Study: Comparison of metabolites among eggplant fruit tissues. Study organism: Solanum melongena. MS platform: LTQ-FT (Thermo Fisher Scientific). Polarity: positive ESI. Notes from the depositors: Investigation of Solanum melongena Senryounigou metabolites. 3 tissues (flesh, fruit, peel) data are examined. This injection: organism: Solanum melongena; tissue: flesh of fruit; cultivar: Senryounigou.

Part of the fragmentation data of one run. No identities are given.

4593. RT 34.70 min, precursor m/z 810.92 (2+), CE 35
Minor (below 10%): 681.09
Moderate (10-50%): 1221.70 / 1165.58 / 1164.57 / 788.12 / 737.56 / 722.61 / 666.08
Major (above 50% of base peak): 736.63 / 680.11

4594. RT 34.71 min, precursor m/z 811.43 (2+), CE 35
Minor (below 10%): 1165.57 / 666.65 / 665.84
Moderate (10-50%): 1164.53 / 788.17 / 737.60 / 722.69 / 681.14
Major (above 50% of base peak): 736.66 / 680.03

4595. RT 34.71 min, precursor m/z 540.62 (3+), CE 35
Minor (below 10%): 680.19 / 626.46 / 525.64 / 510.26 / 498.06 / 453.85
Moderate (10-50%): 509.55 / 491.48
Major (above 50% of base peak): 737.09 / 736.32

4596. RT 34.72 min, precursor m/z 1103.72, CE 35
Minor (below 10%): 892.45 / 485.43
Moderate (10-50%): 1084.68 / 1083.60 / 1044.55 / 1043.48 / 666.38 / 647.39 / 486.38
Major (above 50% of base peak): 665.36

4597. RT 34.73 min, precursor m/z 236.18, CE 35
Minor (below 10%): 87.09
Major (above 50% of base peak): 85.99

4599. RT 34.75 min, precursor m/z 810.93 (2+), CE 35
Minor (below 10%): 1221.63 / 666.61 / 665.85
Moderate (10-50%): 1164.64 / 788.13 / 737.66 / 722.71 / 681.09
Major (above 50% of base peak): 736.65 / 680.15

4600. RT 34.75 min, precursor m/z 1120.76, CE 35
Minor (below 10%): 1043.37
Moderate (10-50%): 1101.33 / 1084.85 / 1084.15 / 1045.47 / 1044.40 / 893.50 / 666.25 / 665.25
Major (above 50% of base peak): 1102.44

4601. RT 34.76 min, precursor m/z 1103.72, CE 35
Moderate (10-50%): 1084.67 / 1083.63 / 1044.55 / 1043.45 / 892.43 / 666.40 / 647.35 / 486.38 / 485.41
Major (above 50% of base peak): 665.36

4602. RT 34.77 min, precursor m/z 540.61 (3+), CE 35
Minor (below 10%): 680.71 / 525.78 / 497.98 / 482.20 / 456.23
Moderate (10-50%): 679.88 / 509.76 / 491.44
Major (above 50% of base peak): 737.17 / 736.36

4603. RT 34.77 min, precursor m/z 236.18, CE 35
Minor (below 10%): 87.02
Major (above 50% of base peak): 86.04

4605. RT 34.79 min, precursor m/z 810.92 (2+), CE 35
Moderate (10-50%): 1221.52 / 1165.64 / 1164.54 / 788.11 / 737.59 / 722.67 / 680.62 / 679.88 / 666.09
Major (above 50% of base peak): 736.63

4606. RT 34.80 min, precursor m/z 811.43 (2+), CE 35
Minor (below 10%): 1065.55 / 793.81
Moderate (10-50%): 1165.57 / 1164.60 / 788.16 / 737.58 / 722.47 / 681.05
Major (above 50% of base peak): 736.68 / 680.08

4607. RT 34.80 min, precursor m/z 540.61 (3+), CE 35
Minor (below 10%): 681.10 / 680.14 / 626.42 / 582.73 / 525.94 / 497.95
Moderate (10-50%): 737.58 / 509.85 / 491.46
Major (above 50% of base peak): 736.64

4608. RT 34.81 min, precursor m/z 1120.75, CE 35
Minor (below 10%): 811.70 / 648.43
Moderate (10-50%): 1101.62 / 1085.69 / 1084.66 / 1044.47 / 1043.59 / 666.43 / 665.46
Major (above 50% of base peak): 1102.58

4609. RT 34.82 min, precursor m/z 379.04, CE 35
Moderate (10-50%): 311.99 / 311.01
Major (above 50% of base peak): 310.04

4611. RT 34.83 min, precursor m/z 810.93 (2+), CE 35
Minor (below 10%): 1221.65
Moderate (10-50%): 1165.54 / 1164.55 / 788.13 / 737.46 / 722.62 / 681.11 / 666.18
Major (above 50% of base peak): 736.66 / 680.09

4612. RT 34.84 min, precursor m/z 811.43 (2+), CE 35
Moderate (10-50%): 1165.64 / 1164.63 / 793.25 / 788.12 / 737.64 / 722.68 / 681.11 / 666.60
Major (above 50% of base peak): 736.59 / 680.05

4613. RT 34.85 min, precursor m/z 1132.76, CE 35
Minor (below 10%): 1102.47 / 1100.89 / 1084.09 / 1043.46 / 859.47 / 665.52 / 595.47 / 536.48
Major (above 50% of base peak): 1101.52

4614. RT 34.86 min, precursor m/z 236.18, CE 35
Minor (below 10%): 87.08
Major (above 50% of base peak): 86.06

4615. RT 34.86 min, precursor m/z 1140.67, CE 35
Minor (below 10%): 1124.61 / 1123.61 / 1084.69 / 1053.71 / 1010.64
Moderate (10-50%): 1122.70 / 1121.67 / 1083.66 / 1082.71
Major (above 50% of base peak): 1081.69

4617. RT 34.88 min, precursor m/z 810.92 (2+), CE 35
Minor (below 10%): 1065.62
Moderate (10-50%): 1165.68 / 1164.63 / 788.21 / 737.55 / 722.62 / 681.02 / 665.82
Major (above 50% of base peak): 736.61 / 680.10

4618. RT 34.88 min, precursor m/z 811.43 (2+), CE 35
Minor (below 10%): 1065.46 / 681.01
Moderate (10-50%): 1165.58 / 1164.58 / 788.18 / 737.58 / 722.61 / 666.12
Major (above 50% of base peak): 736.66 / 680.16

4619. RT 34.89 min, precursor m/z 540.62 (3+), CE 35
Minor (below 10%): 680.09 / 626.40 / 526.00 / 509.85 / 498.73 / 497.82 / 492.16
Moderate (10-50%): 491.46
Major (above 50% of base peak): 737.16 / 736.37

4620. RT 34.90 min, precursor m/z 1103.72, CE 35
Moderate (10-50%): 1084.61 / 1083.57 / 1044.52 / 1043.50 / 892.47 / 667.53 / 666.32 / 647.28 / 485.38
Major (above 50% of base peak): 665.31

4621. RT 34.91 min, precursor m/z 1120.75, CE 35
Minor (below 10%): 648.40 / 647.32
Moderate (10-50%): 1101.50 / 1084.77 / 893.44 / 860.46 / 665.34
Major (above 50% of base peak): 1102.51 / 1044.37 / 666.37

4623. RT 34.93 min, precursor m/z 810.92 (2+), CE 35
Moderate (10-50%): 1165.62 / 1164.61 / 1065.51 / 788.23 / 722.66 / 681.05 / 665.83
Major (above 50% of base peak): 737.09 / 736.42 / 680.05

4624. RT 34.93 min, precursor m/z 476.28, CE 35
Minor (below 10%): 458.24
Moderate (10-50%): 336.32
Major (above 50% of base peak): 335.28

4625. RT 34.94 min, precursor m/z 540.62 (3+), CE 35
Minor (below 10%): 680.18 / 626.39 / 582.78 / 525.48 / 498.47 / 497.78
Moderate (10-50%): 737.59 / 509.70 / 491.53
Major (above 50% of base peak): 736.67

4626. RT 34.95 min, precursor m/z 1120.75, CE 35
Moderate (10-50%): 1101.80 / 1084.88 / 1084.25 / 893.41 / 892.65 / 667.51
Major (above 50% of base peak): 1102.58 / 1044.49 / 666.41 / 665.27

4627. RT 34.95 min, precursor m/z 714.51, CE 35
Minor (below 10%): 697.35 / 696.47 / 662.16 / 653.33 / 602.56 / 601.51 / 600.53 / 571.41
Moderate (10-50%): 574.52
Major (above 50% of base peak): 573.52

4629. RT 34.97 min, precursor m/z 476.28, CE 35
Minor (below 10%): 458.22
Moderate (10-50%): 336.42
Major (above 50% of base peak): 335.31

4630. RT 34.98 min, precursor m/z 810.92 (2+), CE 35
Minor (below 10%): 680.95
Moderate (10-50%): 1165.63 / 1164.56 / 788.13 / 737.57 / 722.67 / 666.54 / 665.84
Major (above 50% of base peak): 736.62 / 680.05

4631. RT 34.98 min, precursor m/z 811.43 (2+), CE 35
Moderate (10-50%): 1165.59 / 1164.59 / 1065.54 / 787.89 / 722.69 / 681.14 / 666.12
Major (above 50% of base peak): 737.09 / 736.40 / 680.12

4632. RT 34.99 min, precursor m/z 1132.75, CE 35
Minor (below 10%): 1102.68 / 1099.80 / 1083.74 / 1043.64 / 1042.83 / 892.50 / 665.41
Major (above 50% of base peak): 1101.45

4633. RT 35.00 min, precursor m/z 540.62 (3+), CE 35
Minor (below 10%): 681.13 / 680.09 / 626.23 / 525.87 / 498.01 / 453.62
Moderate (10-50%): 737.58 / 509.99 / 491.49
Major (above 50% of base peak): 736.68

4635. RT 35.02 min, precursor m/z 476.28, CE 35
Minor (below 10%): 458.25
Moderate (10-50%): 336.32
Major (above 50% of base peak): 335.31

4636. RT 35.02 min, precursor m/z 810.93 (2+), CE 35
Moderate (10-50%): 1165.67 / 1164.61 / 1065.61 / 788.15 / 737.57 / 722.59 / 680.54 / 679.89 / 666.19
Major (above 50% of base peak): 736.63

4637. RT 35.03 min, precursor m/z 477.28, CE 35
Minor (below 10%): 459.25 / 458.23 / 337.40
Moderate (10-50%): 336.32
Major (above 50% of base peak): 335.32

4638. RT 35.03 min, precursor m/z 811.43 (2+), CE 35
Minor (below 10%): 1221.66
Moderate (10-50%): 1165.61 / 1164.62 / 787.92 / 737.53 / 722.65 / 681.02 / 680.14 / 666.10
Major (above 50% of base peak): 736.62

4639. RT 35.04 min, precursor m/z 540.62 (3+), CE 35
Minor (below 10%): 681.00 / 680.04 / 582.78 / 525.59 / 509.70 / 497.98 / 456.34
Moderate (10-50%): 737.54 / 491.49
Major (above 50% of base peak): 736.62

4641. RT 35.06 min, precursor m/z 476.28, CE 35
Minor (below 10%): 458.21
Moderate (10-50%): 336.36
Major (above 50% of base peak): 335.34

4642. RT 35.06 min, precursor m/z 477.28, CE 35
Minor (below 10%): 459.34 / 458.25 / 337.49
Moderate (10-50%): 336.32
Major (above 50% of base peak): 335.31

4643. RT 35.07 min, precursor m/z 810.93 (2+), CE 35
Moderate (10-50%): 1165.58 / 1164.63 / 1065.56 / 788.58 / 722.65 / 666.12
Major (above 50% of base peak): 737.12 / 736.44 / 680.56 / 679.88

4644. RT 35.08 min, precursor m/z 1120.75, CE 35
Minor (below 10%): 1043.85 / 892.56
Moderate (10-50%): 1101.82 / 1084.66 / 1044.65 / 893.40 / 667.47 / 666.37 / 665.35
Major (above 50% of base peak): 1102.53

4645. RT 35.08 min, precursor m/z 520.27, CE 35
Minor (below 10%): 503.29 / 502.36 / 501.75 / 348.42
Moderate (10-50%): 336.36
Major (above 50% of base peak): 335.31

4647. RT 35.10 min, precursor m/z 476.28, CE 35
Minor (below 10%): 458.24
Moderate (10-50%): 336.29
Major (above 50% of base peak): 335.31

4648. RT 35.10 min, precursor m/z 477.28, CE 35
Minor (below 10%): 458.30 / 337.39
Moderate (10-50%): 336.28
Major (above 50% of base peak): 335.31

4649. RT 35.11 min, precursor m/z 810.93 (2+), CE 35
Minor (below 10%): 722.39 / 680.86
Moderate (10-50%): 1165.61 / 1164.53 / 788.23 / 737.60 / 723.23 / 666.15
Major (above 50% of base peak): 736.67 / 680.14

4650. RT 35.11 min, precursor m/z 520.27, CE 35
Minor (below 10%): 503.38 / 502.26 / 348.47
Moderate (10-50%): 336.34
Major (above 50% of base peak): 335.30

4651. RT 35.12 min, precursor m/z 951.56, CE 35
Minor (below 10%): 932.21 / 701.57 / 477.17 / 458.23 / 336.31
Major (above 50% of base peak): 476.17 / 335.41

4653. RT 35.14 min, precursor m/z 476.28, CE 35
Minor (below 10%): 458.22
Moderate (10-50%): 336.36
Major (above 50% of base peak): 335.34

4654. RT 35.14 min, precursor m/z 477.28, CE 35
Minor (below 10%): 458.27 / 337.29
Moderate (10-50%): 336.33
Major (above 50% of base peak): 335.37

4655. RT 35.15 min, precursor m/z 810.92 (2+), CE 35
Moderate (10-50%): 1221.58 / 1165.64 / 1164.57 / 788.15 / 723.11 / 666.18
Major (above 50% of base peak): 737.11 / 736.38 / 680.54 / 679.83

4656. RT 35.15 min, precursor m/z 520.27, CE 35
Minor (below 10%): 503.30 / 502.21 / 415.26 / 348.35
Moderate (10-50%): 336.36
Major (above 50% of base peak): 335.28

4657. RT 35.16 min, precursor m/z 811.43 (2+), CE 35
Minor (below 10%): 723.19 / 666.66 / 665.84
Moderate (10-50%): 1165.62 / 1164.58 / 788.12 / 737.68 / 681.11
Major (above 50% of base peak): 736.63 / 680.11

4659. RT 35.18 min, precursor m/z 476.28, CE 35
Minor (below 10%): 458.28
Moderate (10-50%): 336.31
Major (above 50% of base peak): 335.28

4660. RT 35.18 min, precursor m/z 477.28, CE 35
Minor (below 10%): 458.20 / 337.26
Moderate (10-50%): 336.31
Major (above 50% of base peak): 335.30

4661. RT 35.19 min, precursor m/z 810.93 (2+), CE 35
Moderate (10-50%): 1165.59 / 1164.59 / 788.09 / 723.11 / 722.37 / 666.05
Major (above 50% of base peak): 737.14 / 736.35 / 680.51 / 679.83

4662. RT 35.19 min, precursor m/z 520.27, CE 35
Minor (below 10%): 503.26 / 502.22 / 501.56 / 261.23
Moderate (10-50%): 336.32
Major (above 50% of base peak): 335.32

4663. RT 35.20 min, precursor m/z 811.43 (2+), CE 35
Moderate (10-50%): 1165.60 / 1164.59 / 793.07 / 788.10 / 722.74 / 666.15
Major (above 50% of base peak): 737.12 / 736.37 / 680.55 / 679.81
